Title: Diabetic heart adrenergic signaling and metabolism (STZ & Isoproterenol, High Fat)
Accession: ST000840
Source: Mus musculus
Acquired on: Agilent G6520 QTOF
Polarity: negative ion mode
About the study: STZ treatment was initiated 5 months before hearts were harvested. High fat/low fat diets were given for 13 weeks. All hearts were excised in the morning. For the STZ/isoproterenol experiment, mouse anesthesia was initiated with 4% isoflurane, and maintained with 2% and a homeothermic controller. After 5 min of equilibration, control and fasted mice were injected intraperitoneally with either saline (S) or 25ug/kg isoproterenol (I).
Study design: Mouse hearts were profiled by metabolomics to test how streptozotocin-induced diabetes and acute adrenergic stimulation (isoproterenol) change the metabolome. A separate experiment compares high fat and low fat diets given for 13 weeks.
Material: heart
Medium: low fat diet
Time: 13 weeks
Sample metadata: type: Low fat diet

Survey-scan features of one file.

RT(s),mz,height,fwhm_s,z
260,609.364,1.8e3,21,1
260,661.384,1.8e3,11,1
260,465.294,1.3e3,12,-
260,876.560,1.1e3,11,-
260,392.275,8.0e2,5,-
261,271.108,3.2e3,16,-
261,557.280,2.3e3,16,-
261,156.061,2.3e3,27,-
261,239.124,1.8e3,14,-
261,335.216,1.3e3,12,-
261,154.944,8.5e2,33,-
262,465.127,1.6e3,9,-
262,283.026,1.6e3,23,-
262,753.501,1.5e3,23,1
262,659.371,1.2e3,8,-
262,422.223,1.1e3,28,-
262,1172.180,8.5e2,9,-
263,599.221,3.3e3,38,-
263,176.040,1.2e3,33,-
263,359.107,9.5e2,25,-
263,247.043,8.0e2,8,-
264,271.222,2.9e3,13,-
264,311.129,2.2e3,10,-
264,898.475,1.0e3,15,-
264,601.221,9.1e2,19,-
264,165.024,8.5e2,5,-
265,959.606,3.3e3,20,1
265,247.166,1.1e3,13,-
265,555.149,9.5e2,9,-
265,208.068,7.8e2,16,-
266,166.026,4.0e3,33,-
266,285.096,3.3e3,46,1
266,479.166,1.4e3,36,-
266,124.005,1.1e3,29,-
266,838.533,1.1e3,23,-
266,355.252,8.7e2,10,-
266,248.969,8.2e2,18,-
267,555.263,3.0e3,18,1
267,198.070,2.4e3,24,-
267,168.017,1.2e3,29,-
267,174.028,8.8e2,9,-
267,146.079,8.7e2,27,-
268,439.279,9.1e2,12,-
268,361.004,8.8e2,22,-
268,170.009,8.6e2,10,-
269,340.324,3.3e3,25,-
269,719.471,2.6e3,29,-
270,211.076,2.1e3,117,-
270,1148.183,1.4e3,12,1
270,909.594,8.3e2,12,-
271,1037.055,2.3e3,40,-
271,235.165,2.2e3,17,-
271,146.000,2.2e3,13,-
271,556.273,1.0e3,8,-
271,844.524,1.0e3,7,-
272,341.071,2.8e3,60,-
272,533.277,1.5e3,20,1
272,720.478,1.2e3,23,-
272,359.114,9.9e2,24,-
272,937.615,9.7e2,12,-
272,850.509,9.4e2,17,-
273,269.120,4.0e3,18,1
273,531.264,2.2e3,19,1
273,241.089,1.1e3,9,-
273,176.043,1.1e3,9,-
273,341.325,8.1e2,9,-
273,933.541,7.9e2,15,-
274,803.453,9.2e2,22,-
274,1038.058,7.9e2,30,-
275,212.066,1.3e3,14,-
275,233.151,1.2e3,17,-
276,600.224,1.6e3,37,-
277,300.202,1.2e3,15,-
277,359.216,1.1e3,8,-
278,343.105,1.5e3,7,-
278,311.215,1.3e3,14,-
278,300.198,1.3e3,14,-
278,309.202,2.2e3,15,-
278,452.132,9.4e2,58,-
278,594.497,8.6e2,13,-
279,605.394,2.2e3,15,1
279,617.307,2.1e3,26,-
279,211.165,9.9e2,15,-
279,365.224,8.2e2,11,-
279,909.587,7.8e2,33,-
280,409.299,1.8e3,17,1
280,157.119,1.1e3,29,-
280,898.519,9.9e2,8,1
281,229.142,1.8e3,18,-
281,886.592,1.1e3,41,-
282,891.564,7.9e2,10,-
283,221.150,2.6e3,17,-
283,265.161,1.1e3,11,-
283,849.504,1.0e3,16,-
283,342.135,9.7e2,5,-
283,379.353,8.1e2,28,-
284,618.309,7.8e2,25,-
285,298.242,1.6e3,20,-
285,245.974,9.4e2,31,-
286,190.014,4.0e3,88,-
